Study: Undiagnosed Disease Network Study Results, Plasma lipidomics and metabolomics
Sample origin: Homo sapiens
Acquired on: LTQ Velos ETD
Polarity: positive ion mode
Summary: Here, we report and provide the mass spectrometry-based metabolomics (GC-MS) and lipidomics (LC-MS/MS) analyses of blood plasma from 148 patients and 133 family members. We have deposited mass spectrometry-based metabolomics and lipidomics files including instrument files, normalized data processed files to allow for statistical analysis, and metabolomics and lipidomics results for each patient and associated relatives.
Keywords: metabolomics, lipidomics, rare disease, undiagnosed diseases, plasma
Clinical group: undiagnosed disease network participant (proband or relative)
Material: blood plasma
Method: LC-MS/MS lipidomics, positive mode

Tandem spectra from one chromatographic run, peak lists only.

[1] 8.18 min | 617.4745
{"mz": [599.607,532.407,339.268,338.274,337.265,335.246], "intensity": [0.078,0.073,0.459,0.063,1.000,0.033]}

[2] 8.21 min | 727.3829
{"mz": [727.388,669.331,613.269,557.206,369.182,313.117], "intensity": [0.043,1.000,0.820,0.164,0.369,0.041]}

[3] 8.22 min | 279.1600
{"mz": [261.198,243.190,223.284,209.148,205.051,195.191,151.138,149.019,137.116,95.080], "intensity": [0.384,0.219,0.064,0.057,1.000,0.057,0.082,0.225,0.058,0.060]}

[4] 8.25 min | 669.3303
{"mz": [669.332,613.269,557.206,501.144,383.198,369.182,313.120,283.110,245.094,181.026], "intensity": [0.479,1.000,0.557,0.036,0.035,0.997,0.288,0.118,0.073,0.177]}

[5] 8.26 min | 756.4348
{"mz": [669.331,613.269,557.206,369.182,313.120,283.109,181.026], "intensity": [1.000,0.949,0.284,0.498,0.091,0.037,0.037]}

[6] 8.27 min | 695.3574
{"mz": [678.636,677.550,659.499,637.583,636.455,635.729,613.336,610.335,580.571,528.362], "intensity": [0.204,0.639,0.359,0.463,0.208,0.199,0.522,1.000,0.182,0.172]}

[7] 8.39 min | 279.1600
{"mz": [261.214,243.252,223.160,209.055,205.074,195.176,151.127,149.032,137.123,95.090], "intensity": [0.301,0.117,0.056,0.068,1.000,0.052,0.087,0.173,0.074,0.050]}

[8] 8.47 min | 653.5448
{"mz": [603.418,508.226,500.147,474.269,267.733,254.011,201.924,184.074,176.867,96.018], "intensity": [0.541,0.416,0.520,0.603,0.398,0.402,0.438,1.000,0.407,0.487]}

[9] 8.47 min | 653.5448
{"mz": [636.408,635.392,621.310,597.264,595.367,577.544,569.315,545.475,533.343,373.091], "intensity": [0.586,1.000,0.499,0.427,0.731,0.256,0.327,0.338,0.676,0.483]}

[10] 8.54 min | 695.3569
{"mz": [687.321,677.489,676.581,659.427,637.428,636.617,635.319,613.400,610.293,592.259], "intensity": [0.250,1.000,0.311,0.508,0.595,0.382,0.896,0.456,0.474,0.269]}

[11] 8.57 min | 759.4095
{"mz": [701.357,677.406,401.208,245.094,241.062,189.032,184.073], "intensity": [0.121,0.053,1.000,0.178,0.100,0.031,0.149]}

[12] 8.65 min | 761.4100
{"mz": [703.362,679.419,678.401,641.409,403.215,402.212,401.209,245.093,184.073,164.920], "intensity": [0.282,0.560,0.153,0.325,0.851,1.000,0.685,0.247,0.980,0.365]}

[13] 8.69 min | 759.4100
{"mz": [701.357,677.391,401.208,371.196,245.093,241.063,189.032,184.073], "intensity": [0.138,0.047,1.000,0.049,0.171,0.108,0.044,0.175]}

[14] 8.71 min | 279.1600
{"mz": [261.228,243.276,223.243,209.166,205.110,195.196,151.132,149.033,123.077,95.068], "intensity": [0.248,0.150,0.062,0.081,1.000,0.081,0.041,0.211,0.054,0.059]}

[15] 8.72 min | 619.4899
{"mz": [619.495,601.441,340.190,339.219,338.234,337.229], "intensity": [0.755,0.053,0.079,1.000,0.039,0.060]}

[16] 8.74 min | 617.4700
{"mz": [617.469,599.437,339.210,337.203,335.147], "intensity": [1.000,0.064,0.607,0.297,0.019]}

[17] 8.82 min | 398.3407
{"mz": [381.354,380.316,357.186,356.289,352.366,338.233,310.251,302.214,295.168,132.080], "intensity": [0.077,1.000,0.057,0.107,0.355,0.209,0.062,0.059,0.074,0.432]}

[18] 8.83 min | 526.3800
{"mz": [508.367,186.078,185.077,184.073,104.107], "intensity": [0.047,0.289,0.377,1.000,0.042]}

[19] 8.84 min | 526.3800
{"mz": [508.398,507.409,506.408,186.065,185.068,184.077], "intensity": [1.000,0.135,0.037,0.213,0.320,0.764]}

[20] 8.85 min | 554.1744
{"mz": [537.361,536.374,535.433,519.283,518.436,496.343,495.381,493.342,465.340,371.090], "intensity": [0.413,1.000,0.508,0.153,0.140,0.254,0.102,0.096,0.263,0.129]}

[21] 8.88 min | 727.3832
{"mz": [709.458,708.415,691.536,669.403,668.458,667.433,645.368,644.531,642.557,624.216], "intensity": [0.318,0.123,0.120,1.000,0.370,0.338,0.433,0.154,0.112,0.104]}

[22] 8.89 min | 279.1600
{"mz": [261.252,243.218,223.235,209.227,205.067,151.197,149.012,137.094,123.146,95.121], "intensity": [0.231,0.117,0.037,0.062,1.000,0.056,0.234,0.044,0.042,0.042]}

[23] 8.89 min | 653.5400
{"mz": [557.190,529.382,496.173,467.003,391.197,380.762,373.188,310.136,208.007,186.085], "intensity": [0.050,0.109,0.045,0.047,0.162,0.046,1.000,0.050,0.051,0.047]}

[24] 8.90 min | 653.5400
{"mz": [636.488,635.422,621.492,609.420,595.415,545.536,529.459,511.313,391.088,373.087], "intensity": [0.148,0.303,0.102,0.124,0.241,0.192,0.207,0.064,0.087,1.000]}

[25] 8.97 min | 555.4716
{"mz": [538.446,537.501,536.466,519.484,509.463,501.497,497.384,421.445,339.229,317.246], "intensity": [0.404,1.000,0.091,0.401,0.067,0.092,0.158,0.068,0.059,0.070]}

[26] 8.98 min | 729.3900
{"mz": [711.818,711.112,671.318,670.403,669.605,668.614,647.471,644.348,614.343,613.312], "intensity": [0.323,0.281,0.840,1.000,0.650,0.141,0.579,0.575,0.267,0.137]}

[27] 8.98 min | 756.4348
{"mz": [669.331,613.269,557.206,369.182,313.120,283.109,181.026], "intensity": [0.585,1.000,0.448,0.480,0.171,0.058,0.049]}

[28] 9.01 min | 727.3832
{"mz": [709.520,708.729,669.445,668.524,666.333,645.261,642.443,639.465,625.418,557.409], "intensity": [0.219,0.176,1.000,0.108,0.132,0.765,0.361,0.163,0.168,0.120]}

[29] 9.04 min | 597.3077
{"mz": [579.421,578.465,565.349,561.536,544.327,515.227,497.302,404.301,403.322,319.225], "intensity": [1.000,0.185,0.153,0.064,0.186,0.048,0.090,0.326,0.091,0.056]}

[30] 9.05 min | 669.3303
{"mz": [669.331,613.269,557.206,501.142,369.182,339.172,313.120,283.109,245.094,181.026], "intensity": [0.417,0.966,0.568,0.034,1.000,0.036,0.324,0.113,0.085,0.193]}

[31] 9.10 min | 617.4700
{"mz": [600.548,599.405,557.486,339.194,338.194,337.183,335.271,319.189], "intensity": [0.032,0.191,0.035,0.780,0.077,1.000,0.032,0.036]}

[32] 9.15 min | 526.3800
{"mz": [526.377,508.367,186.078,185.077,184.073,105.110,104.107], "intensity": [0.272,0.118,0.246,0.376,1.000,0.139,0.449]}

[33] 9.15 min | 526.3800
{"mz": [508.354,507.370,506.461,186.027,185.047,184.035], "intensity": [1.000,0.412,0.041,0.054,0.106,0.269]}

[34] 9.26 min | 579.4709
{"mz": [561.527,560.583,543.533,542.650,525.636,421.376,407.367,377.406,185.118], "intensity": [1.000,0.132,0.113,0.033,0.031,0.041,0.031,0.221,0.076]}

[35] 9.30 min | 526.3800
{"mz": [526.377,508.367,186.078,185.077,184.073,105.110,104.107], "intensity": [0.353,0.151,0.283,0.389,1.000,0.144,0.480]}

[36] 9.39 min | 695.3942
{"mz": [695.401,637.342,581.280,353.188,128.953], "intensity": [0.113,1.000,0.348,0.176,0.108]}

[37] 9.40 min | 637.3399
{"mz": [637.342,581.284,525.223,525.159,393.085,353.187,297.125,241.062,165.031], "intensity": [0.992,0.919,0.243,0.064,0.043,1.000,0.128,0.072,0.137]}

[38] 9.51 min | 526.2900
{"mz": [526.288,483.246,465.235,185.077,184.073,167.980,104.107], "intensity": [0.711,0.050,1.000,0.042,0.135,0.233,0.056]}

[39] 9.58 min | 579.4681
{"mz": [561.536,560.658,543.514,407.380,391.400,377.363,171.084], "intensity": [1.000,0.109,0.097,0.035,0.186,0.116,0.051]}

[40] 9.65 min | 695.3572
{"mz": [677.527,651.493,637.514,635.528,621.523,613.558,610.472,597.402,575.692,397.133], "intensity": [1.000,0.275,0.953,0.310,0.269,0.464,0.344,0.301,0.240,0.231]}

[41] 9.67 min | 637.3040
{"mz": [581.283,525.188,469.138,449.177,413.094,393.097,363.188,337.049], "intensity": [1.000,0.244,0.176,0.058,0.101,0.720,0.057,0.218]}

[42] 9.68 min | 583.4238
{"mz": [565.424,564.574,527.306,525.285,523.382,507.428,497.152,394.854,219.179,215.110], "intensity": [1.000,0.358,0.342,0.520,0.414,0.207,0.228,0.180,0.229,0.555]}

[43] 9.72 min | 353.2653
{"mz": [353.267,335.275,317.370,294.228,293.327,266.278,193.236,168.966,123.070,109.108], "intensity": [0.498,1.000,0.178,0.135,0.152,0.244,0.146,0.110,0.176,0.126]}

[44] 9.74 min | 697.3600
{"mz": [680.464,679.485,639.446,638.306,637.262,615.240,612.351,599.455,577.377,573.465], "intensity": [0.107,0.138,0.198,0.781,1.000,0.135,0.109,0.048,0.078,0.038]}

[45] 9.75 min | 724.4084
{"mz": [707.529,706.575,666.616,665.383,664.466,643.539,642.474,639.372,637.235,408.294], "intensity": [0.369,0.642,0.529,0.521,0.740,0.313,0.625,1.000,0.897,0.276]}

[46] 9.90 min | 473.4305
{"mz": [473.426,286.261,244.109,228.175,226.154,209.176,198.148,173.110,163.077,131.007], "intensity": [0.103,0.250,1.000,0.282,0.174,0.221,0.126,0.462,0.172,0.116]}

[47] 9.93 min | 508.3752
{"mz": [490.417,489.415,449.300,448.057,354.260,240.044,184.037,181.044,124.904,104.100], "intensity": [0.208,0.059,0.082,0.035,0.052,1.000,0.245,0.478,0.089,0.168]}

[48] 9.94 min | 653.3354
{"mz": [621.310,597.218,571.369,541.160,447.169,369.182,353.187,267.149,181.026], "intensity": [0.064,0.110,0.030,0.061,0.341,1.000,0.045,0.034,0.250]}

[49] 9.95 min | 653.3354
{"mz": [597.342,447.160,369.142], "intensity": [0.264,0.282,1.000]}

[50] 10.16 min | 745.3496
{"mz": [728.486,727.464,687.202,685.382,663.278,660.239,649.420,625.439,184.078], "intensity": [0.098,0.216,1.000,0.225,0.268,0.092,0.049,0.031,0.048]}

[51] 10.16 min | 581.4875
{"mz": [563.489,549.393,525.180,469.119,393.088,341.242,337.026,301.210,300.206,147.118], "intensity": [0.112,0.108,1.000,0.244,0.432,0.164,0.300,0.180,0.149,0.114]}

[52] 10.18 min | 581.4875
{"mz": [563.508,562.652,545.645,537.358,526.316,525.191,523.266,521.357,499.297,300.240], "intensity": [0.754,0.250,0.277,0.064,0.131,1.000,0.087,0.097,0.114,0.065]}

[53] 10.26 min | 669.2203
{"mz": [651.478,637.445,613.232,611.346,610.350,609.302,587.383,571.345,389.285,361.248], "intensity": [0.530,0.428,0.431,0.935,0.296,0.364,0.589,0.327,1.000,0.426]}

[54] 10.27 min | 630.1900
{"mz": [612.559,595.261,545.303,510.373,447.125,373.111,372.151,371.116,357.097,223.107], "intensity": [0.452,0.412,0.270,0.328,0.465,1.000,0.267,0.523,0.288,0.463]}

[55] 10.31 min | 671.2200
{"mz": [654.260,653.322,613.436,611.297,589.327,586.396,551.448,549.449,419.428,390.336], "intensity": [0.298,0.897,0.422,1.000,0.797,0.615,0.167,0.952,0.344,0.163]}

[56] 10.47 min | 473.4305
{"mz": [417.219,410.659,398.653,390.098,361.157,344.843,288.759,281.305,168.955,128.953], "intensity": [1.000,0.174,0.164,0.170,0.737,0.187,0.179,0.163,0.180,0.263]}

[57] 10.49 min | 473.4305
{"mz": [455.373,417.171,314.317,286.266,244.100,228.170,227.189,198.095,173.107,163.194], "intensity": [0.236,0.387,0.195,0.760,1.000,0.702,0.210,0.317,0.335,0.208]}

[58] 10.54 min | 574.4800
{"mz": [557.459,556.489,556.433,555.439,324.203,296.172,295.224,293.203,195.099,128.953], "intensity": [0.211,0.407,0.273,0.733,0.659,1.000,0.459,0.213,0.288,0.291]}

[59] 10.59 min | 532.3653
{"mz": [515.460,514.518,513.467,496.433,495.479,447.368,397.435,389.461,375.356,335.275], "intensity": [0.509,1.000,0.863,0.440,0.506,0.205,0.123,0.116,0.112,0.117]}

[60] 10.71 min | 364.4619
{"mz": [347.417,321.391,309.329,307.717,305.210,263.257,248.194,203.078,185.109,109.061], "intensity": [1.000,0.222,0.196,0.288,0.210,0.134,0.228,0.435,0.153,0.153]}

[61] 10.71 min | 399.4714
{"mz": [381.315,353.321,310.310,299.164,296.294,214.057,213.055,199.073,143.010,101.096], "intensity": [0.353,0.191,0.133,0.164,0.334,0.109,1.000,0.690,0.158,0.080]}

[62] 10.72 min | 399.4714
{"mz": [382.352,381.304,376.387,353.367,311.386,299.176,296.272,271.334,255.269,199.100], "intensity": [0.079,0.319,0.129,0.065,0.076,1.000,0.138,0.052,0.070,0.158]}

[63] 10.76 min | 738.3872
{"mz": [738.383,721.443,720.588,680.507,679.523,678.339,656.699,653.541,548.245,184.052], "intensity": [0.961,0.042,0.105,0.054,0.082,0.067,0.042,0.067,1.000,0.045]}

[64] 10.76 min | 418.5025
{"mz": [377.459,376.456,98.975], "intensity": [0.264,1.000,0.039]}

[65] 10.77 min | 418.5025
{"mz": [418.498,401.328,400.224,383.424,376.380,335.325], "intensity": [0.097,0.190,0.119,0.037,1.000,0.033]}

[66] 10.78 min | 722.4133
{"mz": [722.405,705.409,704.608,533.261,532.239,380.409,213.129], "intensity": [0.598,0.040,0.030,0.260,1.000,0.033,0.035]}

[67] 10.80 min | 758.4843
{"mz": [740.584,723.303,700.963,699.742,698.160,677.647,673.389,639.403,503.170,184.034], "intensity": [0.209,0.067,0.272,1.000,0.112,0.059,0.215,0.056,0.079,0.502]}

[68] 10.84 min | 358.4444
{"mz": [358.445,358.355,358.330,358.293,358.149,357.439], "intensity": [1.000,0.006,0.006,0.007,0.018,0.261]}

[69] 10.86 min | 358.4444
{"mz": [341.324,340.381,321.934,320.295,302.266,301.002,271.291,255.096,227.289,190.928], "intensity": [0.612,1.000,0.269,0.117,0.163,0.320,0.240,0.212,0.124,0.162]}

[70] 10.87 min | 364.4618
{"mz": [347.309,346.292,337.331,332.723,323.392,309.262,307.217,305.185,277.293,247.260], "intensity": [0.334,1.000,0.078,0.131,0.240,0.271,0.118,0.100,0.134,0.159]}

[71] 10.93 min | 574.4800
{"mz": [557.456,556.437,555.434,324.203,322.243,321.243,296.172,295.223,293.209,128.954], "intensity": [0.169,0.121,0.206,1.000,0.241,0.184,0.870,0.145,0.199,0.124]}

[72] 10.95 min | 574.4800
{"mz": [557.431,556.664,539.511,323.172,297.109,296.127,295.150,279.167,277.156], "intensity": [1.000,0.093,0.094,0.047,0.033,0.039,0.045,0.151,0.145]}

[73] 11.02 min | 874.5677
{"mz": [857.715,856.659,817.374,816.552,814.483,793.289,792.429,790.292,789.471,601.553], "intensity": [0.307,0.543,0.292,0.319,0.254,0.379,0.605,0.321,1.000,0.422]}

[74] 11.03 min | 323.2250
{"mz": [305.147,295.281,287.209,281.184,280.071,265.226,263.223,171.112,155.114,108.996], "intensity": [1.000,0.207,0.177,0.190,0.180,0.184,0.166,0.301,0.091,0.095]}

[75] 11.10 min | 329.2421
{"mz": [312.173,311.175,283.169,269.095,268.315,255.220,252.956,246.964,245.019,187.170], "intensity": [0.227,1.000,0.215,0.394,0.450,0.427,0.540,0.287,0.162,0.182]}

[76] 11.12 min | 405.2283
{"mz": [387.341,369.297,347.167,345.147,322.973,320.067,307.283,293.206,279.261,247.214], "intensity": [1.000,0.436,0.196,0.201,0.268,0.211,0.272,0.523,0.329,0.207]}

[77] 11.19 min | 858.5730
{"mz": [840.660,801.544,800.606,799.274,777.506,776.645,774.468,773.367,582.520,364.261], "intensity": [0.548,0.418,0.217,0.441,0.717,0.561,0.254,1.000,0.316,0.258]}

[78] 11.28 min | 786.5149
{"mz": [768.561,729.430,728.459,727.373,705.465,704.451,702.456,701.375,568.334,184.075], "intensity": [0.209,0.210,0.192,0.189,0.168,0.283,0.510,1.000,0.117,0.596]}

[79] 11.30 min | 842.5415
{"mz": [824.800,824.120,786.459,785.498,784.523,783.539,761.388,760.379,757.372,624.374], "intensity": [0.259,0.174,0.324,0.272,0.466,0.331,0.416,0.633,1.000,0.229]}

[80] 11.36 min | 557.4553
{"mz": [557.460,540.430,539.423,522.463,521.426,503.488,473.425,415.351,369.286,279.275], "intensity": [1.000,0.102,0.687,0.049,0.348,0.047,0.060,0.050,0.048,0.054]}

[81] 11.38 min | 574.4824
{"mz": [557.430,556.532,539.401,515.248,279.169,277.134], "intensity": [1.000,0.051,0.084,0.043,0.107,0.076]}

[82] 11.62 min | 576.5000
{"mz": [559.489,558.646,541.499,279.198], "intensity": [1.000,0.077,0.075,0.394]}

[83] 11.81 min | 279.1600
{"mz": [261.276,243.181,223.264,209.197,205.030,195.137,166.999,165.040,149.017,137.070], "intensity": [0.209,0.167,0.081,0.071,1.000,0.066,0.182,0.059,0.302,0.084]}

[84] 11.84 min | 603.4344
{"mz": [585.494,584.579,545.338,325.183,324.188,323.187,322.227,321.240,267.164], "intensity": [0.144,0.086,0.030,0.918,1.000,0.736,0.176,0.131,0.114]}

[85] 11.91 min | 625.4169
{"mz": [608.412,607.503,567.380,565.452,540.155,345.297,344.327,343.344,325.217,323.244], "intensity": [0.253,0.526,0.309,0.311,0.356,0.329,0.801,0.728,0.704,1.000]}

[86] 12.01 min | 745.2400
{"mz": [727.558,709.685,701.628,687.402,685.571,671.406,660.388,659.662,658.521,625.411], "intensity": [0.514,0.192,0.182,0.181,0.168,0.134,0.348,0.123,0.133,1.000]}

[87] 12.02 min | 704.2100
{"mz": [669.015,621.469,619.465,447.050,446.125,445.131,431.070,373.115,370.961,357.049], "intensity": [0.974,0.207,1.000,0.754,0.268,0.496,0.604,0.327,0.286,0.333]}

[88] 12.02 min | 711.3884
{"mz": [653.332,626.420,625.417,597.273,458.233,457.232,454.294,369.181,339.169,283.110], "intensity": [0.134,1.000,0.229,0.121,0.054,0.096,0.042,0.040,0.061,0.083]}

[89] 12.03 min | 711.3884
{"mz": [693.226,653.324,626.418,625.417,458.318,457.265], "intensity": [0.034,1.000,0.492,0.185,0.035,0.053]}

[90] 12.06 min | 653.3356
{"mz": [653.336,597.274,541.212,367.203,337.193,311.141,283.110,281.131,229.099,227.047], "intensity": [1.000,0.545,0.104,0.083,0.049,0.083,0.116,0.044,0.026,0.030]}

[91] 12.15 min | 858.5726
{"mz": [840.769,814.576,799.460,777.518,776.569,773.135,755.482,673.957,626.585,505.283], "intensity": [1.000,0.436,0.582,0.561,0.434,0.663,0.331,0.353,0.390,0.296]}

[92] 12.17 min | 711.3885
{"mz": [694.495,693.605,653.448,652.644,651.434,629.472,628.509,626.465,625.415,457.321], "intensity": [0.047,0.080,0.837,0.095,0.110,0.037,0.066,1.000,0.457,0.050]}

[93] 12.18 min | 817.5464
{"mz": [688.221,632.225,576.208,219.064], "intensity": [0.165,1.000,0.839,0.102]}

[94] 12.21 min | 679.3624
{"mz": [662.667,661.445,643.452,621.358,619.504,597.320,594.754,560.336,477.341,272.233], "intensity": [0.550,0.315,0.368,0.867,1.000,0.530,0.314,0.269,0.223,0.212]}

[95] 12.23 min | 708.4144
{"mz": [622.313,621.310,565.247,510.188,509.185,453.122,433.153,335.177,279.114,271.205], "intensity": [0.411,1.000,0.094,0.096,0.322,0.075,0.070,0.082,0.085,0.061]}

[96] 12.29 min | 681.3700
{"mz": [672.961,639.198,623.465,622.370,621.323,607.436,599.552,596.256,561.335,538.280], "intensity": [0.040,0.039,0.214,1.000,0.445,0.037,0.053,0.058,0.039,0.031]}

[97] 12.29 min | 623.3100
{"mz": [623.316,435.159,434.157,433.153,378.095,377.091,295.110,244.997,148.120,147.117], "intensity": [1.000,0.116,0.439,0.257,0.046,0.047,0.023,0.053,0.028,0.060]}

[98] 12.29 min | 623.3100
{"mz": [567.240,566.308,511.170,510.142,435.149,434.148,433.155,337.129,336.136,272.184], "intensity": [1.000,0.461,0.377,0.283,0.119,0.487,0.350,0.095,0.127,0.115]}

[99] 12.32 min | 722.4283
{"mz": [705.485,704.583,703.560,664.824,662.388,640.377,639.492,637.488,625.594,621.444], "intensity": [1.000,0.270,0.249,0.403,0.424,0.565,0.314,0.598,0.335,0.493]}

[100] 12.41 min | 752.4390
{"mz": [735.609,734.546,709.002,695.489,694.415,692.382,670.613,667.428,482.420,481.278], "intensity": [0.500,0.331,0.220,0.248,0.259,0.188,0.345,1.000,0.324,0.361]}

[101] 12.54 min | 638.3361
{"mz": [582.245,581.240,526.183,525.178,394.086,314.876,233.066,179.088,141.176,128.953], "intensity": [1.000,0.139,0.324,0.097,0.127,0.054,0.054,0.054,0.062,0.106]}

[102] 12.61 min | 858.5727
{"mz": [840.422,814.635,800.525,799.693,798.527,777.455,776.348,773.413,720.605,598.595], "intensity": [0.075,0.061,0.135,0.124,0.186,0.259,0.206,0.376,1.000,0.073]}

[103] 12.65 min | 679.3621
{"mz": [662.474,661.228,635.789,623.461,621.429,620.372,619.455,597.515,594.311,473.322], "intensity": [0.460,0.288,0.193,0.103,0.621,0.157,1.000,0.180,0.186,0.104]}

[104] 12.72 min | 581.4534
{"mz": [563.492,562.475,545.472,527.482,525.160,421.399,303.179,302.163,301.165], "intensity": [0.159,0.030,0.116,0.032,0.061,0.045,0.236,1.000,0.126]}

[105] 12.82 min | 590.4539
{"mz": [573.440,572.481,571.483,532.329,530.115,508.291,505.124,498.326,389.393,184.039], "intensity": [1.000,0.876,0.223,0.150,0.104,0.101,0.216,0.102,0.117,0.181]}

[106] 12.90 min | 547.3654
{"mz": [530.537,529.497,528.455,511.585,505.470,501.556,489.317,487.272,465.016,462.965], "intensity": [0.206,1.000,0.246,0.125,0.066,0.065,0.137,0.067,0.066,0.072]}

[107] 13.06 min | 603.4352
{"mz": [586.355,585.469,584.486,545.474,544.720,325.182,324.231,323.289,322.337,321.281], "intensity": [0.180,0.700,0.140,0.177,0.163,0.797,1.000,0.803,0.220,0.160]}

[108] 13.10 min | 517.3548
{"mz": [499.463,485.578,481.548,459.221,458.057,435.071,432.008,419.503,405.383,373.414], "intensity": [1.000,0.061,0.114,0.115,0.049,0.071,0.076,0.099,0.055,0.054]}

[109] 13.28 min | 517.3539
{"mz": [500.378,499.408,489.457,485.430,481.463,467.406,459.142,432.952,432.007,359.407], "intensity": [0.116,1.000,0.163,0.112,0.107,0.057,0.116,0.063,0.099,0.058]}

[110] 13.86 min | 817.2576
{"mz": [575.544,557.453,535.450,282.992], "intensity": [0.054,0.276,0.267,1.000]}

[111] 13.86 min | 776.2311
{"mz": [359.028,355.070,341.018,299.061,285.010,281.051,225.043,223.064,184.073,149.045], "intensity": [0.322,1.000,0.286,0.389,0.313,0.344,0.115,0.193,0.586,0.147]}

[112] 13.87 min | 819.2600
{"mz": [801.578,761.517,559.433,558.467,557.570,537.496,536.419,285.004,283.971,283.025], "intensity": [0.076,0.112,0.142,0.096,0.080,0.115,0.130,0.127,0.235,1.000]}

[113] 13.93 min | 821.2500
{"mz": [804.774,803.218,762.752,761.549,748.552,739.605,733.577,696.458,652.070,283.029], "intensity": [0.938,0.820,0.961,1.000,0.674,0.597,0.701,0.582,0.551,0.670]}

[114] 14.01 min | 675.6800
{"mz": [186.078,185.077,184.073], "intensity": [0.135,0.283,1.000]}

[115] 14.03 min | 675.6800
{"mz": [657.596,338.317,321.322,186.002,185.007,183.997], "intensity": [0.151,0.871,0.045,0.135,0.314,1.000]}

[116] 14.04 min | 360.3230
{"mz": [360.327,343.326,342.351,324.120,314.252,301.177,298.319,275.254,262.172,260.838], "intensity": [1.000,0.169,0.107,0.044,0.037,0.032,0.039,0.093,0.031,0.040]}

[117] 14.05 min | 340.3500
{"mz": [323.312,322.334,305.305,304.331,303.318,256.267], "intensity": [1.000,0.168,0.469,0.077,0.035,0.036]}

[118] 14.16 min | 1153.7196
{"mz": [1144.541,1135.872,1133.971,1122.964,1109.535,1093.422,1071.448,1069.356,842.961,786.774], "intensity": [0.471,0.565,0.402,0.457,0.543,0.686,0.944,1.000,0.444,0.415]}
